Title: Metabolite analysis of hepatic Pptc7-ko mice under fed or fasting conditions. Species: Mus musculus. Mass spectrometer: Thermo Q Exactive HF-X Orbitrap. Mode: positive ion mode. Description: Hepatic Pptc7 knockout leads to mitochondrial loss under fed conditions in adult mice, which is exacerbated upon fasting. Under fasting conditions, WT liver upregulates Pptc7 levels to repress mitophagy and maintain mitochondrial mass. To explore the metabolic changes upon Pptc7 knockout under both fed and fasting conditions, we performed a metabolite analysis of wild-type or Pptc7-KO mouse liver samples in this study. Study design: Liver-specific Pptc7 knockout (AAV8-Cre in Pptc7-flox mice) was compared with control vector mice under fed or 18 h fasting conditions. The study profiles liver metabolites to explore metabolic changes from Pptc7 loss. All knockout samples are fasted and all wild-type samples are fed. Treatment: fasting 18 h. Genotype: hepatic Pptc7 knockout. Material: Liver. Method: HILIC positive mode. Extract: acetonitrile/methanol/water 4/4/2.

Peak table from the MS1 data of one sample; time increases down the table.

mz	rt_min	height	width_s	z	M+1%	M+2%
510.3556	8.11	1.9e6	3	1	26	-
473.2645	8.11	1.7e6	16	1	26	-
708.5111	8.11	1.6e6	2	1	50	-
274.2739	8.11	1.2e6	16	-	-	-
111.0920	8.11	1.0e6	18	-	-	-
484.3633	8.11	9.5e5	3	-	-	-
310.2002	8.11	9.4e5	3	-	-	-
574.3168	8.11	8.2e5	2	-	-	-
400.3062	8.11	8.0e5	4	-	-	-
114.0665	8.11	7.8e5	18	-	-	-
202.1437	8.11	7.4e5	2	-	-	-
458.3476	8.11	6.2e5	3	-	-	-
460.3632	8.11	6.2e5	2	-	-	-
356.2429	8.11	6.1e5	2	-	-	-
398.2901	8.11	5.9e5	2	-	-	-
230.2478	8.11	5.4e5	7	-	-	-
598.3174	8.11	4.9e5	2	-	-	-
189.1233	8.11	4.6e5	4	-	-	-
460.2693	8.11	4.6e5	3	-	-	-
330.2272	8.11	4.4e5	5	-	-	-
486.3793	8.11	4.2e5	2	-	-	-
318.3001	8.11	4.0e5	36	-	-	-
229.1547	8.11	3.1e5	13	-	-	-
297.9910	8.11	2.5e5	7	-	-	-
781.5543	8.12	1.3e6	9	-	-	-
558.2953	8.12	1.1e6	2	-	-	-
804.5511	8.12	1.0e6	9	1	44	-
402.3214	8.12	1.0e6	3	1	24	-
796.5637	8.12	9.7e5	2	1	36	-
828.5523	8.12	9.6e5	5	-	-	-
211.0123	8.12	7.3e5	3	-	-	-
332.2429	8.12	6.8e5	4	-	-	-
600.2806	8.12	4.6e5	2	-	-	-
275.1100	8.12	4.6e5	6	-	-	-
456.3317	8.12	4.0e5	2	-	-	-
302.3053	8.12	3.5e5	15	-	-	-
279.6469	8.12	3.4e5	2	-	-	-
618.3070	8.12	3.1e5	2	-	-	-
342.3366	8.12	3.0e5	13	-	-	-
527.3132	8.12	2.8e5	2	-	-	-
